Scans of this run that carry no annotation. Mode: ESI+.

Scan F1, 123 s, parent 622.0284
**++++ > 50 %** 622.028
**+++ 15–50 %** 477.989 540.007
**++ 4–15 %** 203.021 245.935 248.977 267.938 289.944 291.939 309.961 310.933 329.961 336.952 351.956 352.825 391.975 394.999 395.971 413.980 415.967 455.983 457.985 558.024

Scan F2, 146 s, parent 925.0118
**++++ > 50 %** 922.011
**+++ 15–50 %** 923.013
**++ 4–15 %** 789.987
**+ ≤ 4 %** 545.954 565.968 566.959 677.988 678.979 789.921 791.001 920.795 921.758 921.840 922.787 922.895

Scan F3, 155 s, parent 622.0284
**++++ > 50 %** 622.028
**+++ 15–50 %** 393.966 413.989 540.003
**++ 4–15 %** 245.942 269.948 287.949 289.937 331.951 391.969 411.995 415.975 435.978 455.989 476.005 477.988 541.009 558.020

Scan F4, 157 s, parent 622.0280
**++++ > 50 %** 622.028
**+++ 15–50 %** 393.961 540.001
**++ 4–15 %** 248.979 286.942 287.944 289.944 290.931 351.962 353.957 395.973 413.977 415.973 455.988 457.975 475.993 477.988 558.024 602.012

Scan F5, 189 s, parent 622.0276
**++++ > 50 %** 622.027
**+++ 15–50 %** 455.987 540.002
**++ 4–15 %** 208.926 233.912 274.932 289.942 309.954 331.943 351.959 393.956 395.969 413.978 415.951 475.987 477.991 539.957 541.015 558.013

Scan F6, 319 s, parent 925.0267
**++++ > 50 %** 922.009
**+++ 15–50 %** 923.014
**++ 4–15 %** 789.987
**+ ≤ 4 %** 248.916 319.923 363.916 453.947 545.944 565.961 601.053 677.980 789.888 921.797 922.208 923.218

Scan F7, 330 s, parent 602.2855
**++++ > 50 %** 602.287
**++ 4–15 %** 193.042 251.088 385.118 504.242 570.259 571.249 572.244 572.286 591.755

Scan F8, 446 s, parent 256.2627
**++++ > 50 %** 256.263
**++ 4–15 %** 144.089

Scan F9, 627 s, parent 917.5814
**++++ > 50 %** 545.253 551.266 565.963 621.267 624.248 790.004 790.141 917.583
**+++ 15–50 %** 552.259 590.246 605.253 607.284 914.610 915.547

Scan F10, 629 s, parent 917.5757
**++++ > 50 %** 622.273 677.976 917.577
**+++ 15–50 %** 137.112 545.254 623.273 638.262 640.271 789.987 883.526 915.571

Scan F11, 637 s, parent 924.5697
**++++ > 50 %** 922.009
**+++ 15–50 %** 923.011
**++ 4–15 %** 537.222 538.228 613.247 646.272 677.980 789.995 924.569
**+ ≤ 4 %** 223.069 321.922 565.964 614.237 645.266 678.968 790.989 830.678 843.558 844.549

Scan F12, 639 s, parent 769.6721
**++++ > 50 %** 195.003 247.012
**+++ 15–50 %** 115.075 196.977 197.009 213.009 229.001 231.018 232.997
**++ 4–15 %** 135.116 164.983 175.134 196.042 198.991 214.003 214.990 217.003 218.999 230.000 230.995 232.027 233.996 248.014 248.996 249.008 267.086 284.814 311.254 324.725 335.252 421.255 435.287 503.315 573.489 736.035 769.672

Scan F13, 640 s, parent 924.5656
**++++ > 50 %** 922.011
**+++ 15–50 %** 537.223 923.011
**++ 4–15 %** 538.230 581.216 645.266 789.986 843.557 921.880 924.579
**+ ≤ 4 %** 342.919 539.224 613.231 646.276 677.970 922.891

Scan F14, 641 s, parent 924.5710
**++++ > 50 %** 922.007
**+++ 15–50 %** 537.225 923.015
**++ 4–15 %** 187.977 538.226 613.243 614.256 615.256 645.195 645.265 646.270 677.977 789.987 810.036 921.772 922.487 924.575
**+ ≤ 4 %** 454.932 509.199 539.237 565.959 647.278 843.557 921.585 922.306

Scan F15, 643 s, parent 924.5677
**++++ > 50 %** 537.224 922.012
**+++ 15–50 %** 538.228 613.239 614.245 645.265 646.275 923.010 924.570
**++ 4–15 %** 251.193 304.922 321.926 454.919 539.229 554.225 565.959 581.206 582.200 613.197 647.265 677.977 737.494 789.986 844.093 920.593 921.875 922.613
**+ ≤ 4 %** 117.088 537.106 537.144 569.246 571.229 663.234 675.971 677.940

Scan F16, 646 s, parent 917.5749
**++++ > 50 %** 579.258 639.280
**+++ 15–50 %** 521.247 552.271 565.245 566.250 580.264 640.280 917.578
**++ 4–15 %** 175.128 226.961 332.198 360.174 378.193 480.254 481.253 503.245 537.227 546.213 551.259 553.271 581.269 589.225 590.247 607.252 621.261 622.269 627.447 638.272 641.262 645.260 789.983 799.550 858.555 888.620 914.595

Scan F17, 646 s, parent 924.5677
**++++ > 50 %** 537.224 538.226 922.007
**+++ 15–50 %** 613.242 645.265 646.271 923.012 924.566
**++ 4–15 %** 415.680 537.149 539.229 553.233 569.241 613.128 614.246 615.246 647.268 789.990 921.685 921.897 922.148 922.213
**+ ≤ 4 %** 503.688 515.256 540.258 543.522 565.955 570.256 580.266 581.220 617.263 663.284 664.263 677.963 922.594 922.795

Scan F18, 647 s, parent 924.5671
**++++ > 50 %** 537.225 922.011
**+++ 15–50 %** 538.229 613.240 645.267 646.268 923.011 924.565
**++ 4–15 %** 539.225 569.256 581.213 582.227 583.224 614.242 647.272 663.278 677.969 791.004
**+ ≤ 4 %** 482.249 508.190 527.185 537.068 538.339 540.154 540.216 545.959 565.974 571.216 581.142 585.266 614.179 616.242 640.292 789.997 921.600 922.390

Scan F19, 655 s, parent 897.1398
**++++ > 50 %** 591.258
**+++ 15–50 %** 622.278 623.284 869.555
**++ 4–15 %** 531.237 563.264 590.255 592.263 624.283
**+ ≤ 4 %** 117.095 233.171 255.160 476.257 558.228 559.233 563.191 564.265 575.265 589.239 591.070 591.448 592.209 595.173 605.279 623.375 623.500 837.534 841.562 842.566 843.578 869.732 870.484 870.567

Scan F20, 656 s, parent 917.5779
**++++ > 50 %** 579.259 580.263 639.281 917.578
**+++ 15–50 %** 552.270 565.245 566.247 581.265 607.253 640.282
**++ 4–15 %** 465.227 480.249 503.241 521.253 522.256 553.276 608.254 641.291 799.548 843.529 858.564
**+ ≤ 4 %** 466.228 477.270 479.241 481.252 504.246 537.227 547.241 554.278 582.273 638.283 800.554 859.567 885.557 886.557 915.613

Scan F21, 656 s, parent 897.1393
**++++ > 50 %** 591.259
**+++ 15–50 %** 622.274 623.284
**++ 4–15 %** 117.093 319.209 559.233 563.267 590.251 592.262 624.289 869.557
**+ ≤ 4 %** 173.097 175.129 203.127 204.152 223.810 227.138 233.170 287.188 380.194 389.319 415.294 491.309 515.236 531.195 531.237 560.231 575.266 576.261 591.430 591.509 617.916 623.092 623.467 869.442 897.131

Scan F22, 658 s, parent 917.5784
**++++ > 50 %** 565.245 579.260 639.281 917.579
**+++ 15–50 %** 503.243 521.253 552.269 566.247 580.264 607.254 640.281
**++ 4–15 %** 465.227 480.250 481.257 504.249 522.255 551.260 553.274 581.265 606.251 608.256 609.259 638.270 641.282 799.551 858.566
**+ ≤ 4 %** 479.244 520.246 537.217 567.251 639.179 640.158 800.556 843.538 844.553 859.562

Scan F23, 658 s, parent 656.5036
**++++ > 50 %** 225.074
**+++ 15–50 %** 179.070 189.054 207.066 243.085 282.132 355.212 467.335 546.377
**++ 4–15 %** 103.041 134.063 135.089 136.083 150.092 161.058 161.083 162.068 180.072 197.077 218.110 220.118 222.077 227.081 236.118 264.122 356.208 377.195 394.257 431.252 432.226 434.253 468.337 489.321 544.358 579.459 580.462

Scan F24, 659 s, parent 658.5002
**++++ > 50 %** 225.075 658.500
**+++ 15–50 %** 161.058 179.068 189.055 197.076 207.067 226.078 434.241 467.334 489.320 547.383
**++ 4–15 %** 107.088 133.069 137.055 147.045 151.076 162.073 180.081 198.085 208.064 225.020 227.075 243.084 355.213 377.197 432.227 435.250 468.324 546.376 549.345 550.342 579.453 580.464 601.437 656.491

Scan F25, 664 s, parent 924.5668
**++++ > 50 %** 922.011
**+++ 15–50 %** 537.226 538.221 554.278 581.267 613.242 645.266 920.575 921.599 923.013
**++ 4–15 %** 175.131 366.725 503.235 537.333 537.388 539.227 567.249 579.258 580.271 582.261 583.269 604.446 608.256 614.211 614.252 640.280 641.275 642.287 643.287 646.261 677.984 803.548 889.558 919.572 922.930 924.575

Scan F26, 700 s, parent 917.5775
**++++ > 50 %** 579.258 917.575
**+++ 15–50 %** 552.270 565.242 580.263 606.243 607.253 639.279 640.286
**++ 4–15 %** 503.243 504.246 520.242 521.253 522.253 547.229 552.219 553.280 566.248 567.248 575.234 581.264 608.258 609.250 639.361 641.247 799.553 800.563 858.571 860.571 885.553
**+ ≤ 4 %** 533.218 534.225 639.159 685.410 857.544 887.560

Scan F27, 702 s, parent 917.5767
**++++ > 50 %** 579.259 917.577
**+++ 15–50 %** 503.244 565.242 580.264 607.252 639.278 640.283 885.551
**++ 4–15 %** 480.248 502.250 504.243 520.244 521.250 547.233 548.235 551.262 552.271 553.273 566.243 567.249 579.173 581.270 582.272 606.244 608.257 641.290 800.559 886.559
**+ ≤ 4 %** 477.257 481.252 522.260 609.257 845.539 858.561 859.568

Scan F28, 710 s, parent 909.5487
**++++ > 50 %** 537.225 555.235 631.253 909.549
**+++ 15–50 %** 538.229 556.239 581.216 582.218 587.261 613.240 632.254
**++ 4–15 %** 471.240 497.229 511.244 512.246 514.240 539.229 557.243 569.249 571.234 572.238 573.244 588.270 589.271 599.220 614.242 632.160 633.260
**+ ≤ 4 %** 469.241 511.152 513.223 540.196 542.252 543.270 581.098 601.237

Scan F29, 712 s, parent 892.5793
**++++ > 50 %** 592.262 888.571 889.574
**+++ 15–50 %** 531.239 532.241 549.247 550.252 559.234 560.237 591.259 593.265 609.267 610.272 611.276 890.575
**++ 4–15 %** 486.227 503.241 504.245 515.242 516.248 533.243 548.242 551.254 561.243 594.265 608.261 870.560 871.560 887.568
**+ ≤ 4 %** 475.210 505.246 521.253 522.256 536.238 537.241 612.278

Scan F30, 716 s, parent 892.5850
**++++ > 50 %** 591.260 592.262 610.273 888.571 889.574
**+++ 15–50 %** 593.266 609.269 611.276 890.576
**++ 4–15 %** 531.236 532.242 549.246 550.253 559.230 560.237 594.267 608.263 612.282 870.563 871.562 887.564
**+ ≤ 4 %** 504.244 515.240 533.242 548.250 551.257 561.239 576.268 577.253 590.255 594.201 610.389 869.548 870.441 872.563 892.583

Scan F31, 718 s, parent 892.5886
**++++ > 50 %** 592.261 888.569 889.573
**+++ 15–50 %** 591.259 593.264 609.267 610.271 890.576
**++ 4–15 %** 531.237 532.241 533.243 549.245 550.246 560.234 561.233 594.264 608.262 611.273 870.559 871.567 887.566
**+ ≤ 4 %** 516.249 542.239 548.245 551.254 559.231 562.223 576.262 577.255 590.248 592.071 593.129 608.199 612.279 613.287 888.907

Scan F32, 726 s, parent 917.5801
**++++ > 50 %** 551.266 552.271 917.580
**+++ 15–50 %** 553.275 639.281
**++ 4–15 %** 579.260 607.255 640.282 830.567 831.571
**+ ≤ 4 %** 479.242 480.249 481.251 493.258 519.245 537.250 547.233 548.240 550.257 554.278 563.256 565.246 578.251 580.262 581.263 606.246 608.258 621.274 638.275 641.288 832.581 885.547 886.564

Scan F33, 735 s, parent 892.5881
**++++ > 50 %** 609.267 610.271 888.568 889.572
**+++ 15–50 %** 549.245 550.251 591.258 592.261 593.265 611.275 890.576
**++ 4–15 %** 503.240 504.243 531.239 532.240 533.242 536.239 548.236 551.255 559.234 560.234 561.239 608.261 612.278 870.563 871.570 887.566
**+ ≤ 4 %** 475.208 486.238 514.233 515.242 523.273 537.245 538.242 578.249 594.268

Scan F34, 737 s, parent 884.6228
**++++ > 50 %** 591.260 609.269
**+++ 15–50 %** 531.237 549.247 559.236 592.263 608.261 610.274
**++ 4–15 %** 503.247 515.244 532.240 536.241 548.241 550.252 560.236 577.242 590.252 869.553
**+ ≤ 4 %** 448.223 475.214 477.228 485.229 492.246 516.245 518.230 521.219 521.255 537.240 541.217 551.262 563.259 591.380 607.248 611.275 870.569 871.568

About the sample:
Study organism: Alcyonacea
Mass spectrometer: maXis 4G
Preparation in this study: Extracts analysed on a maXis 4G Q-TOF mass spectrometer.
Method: maXis 4G, LC-MS/MS
Study: SIO coral
Keywords: coral
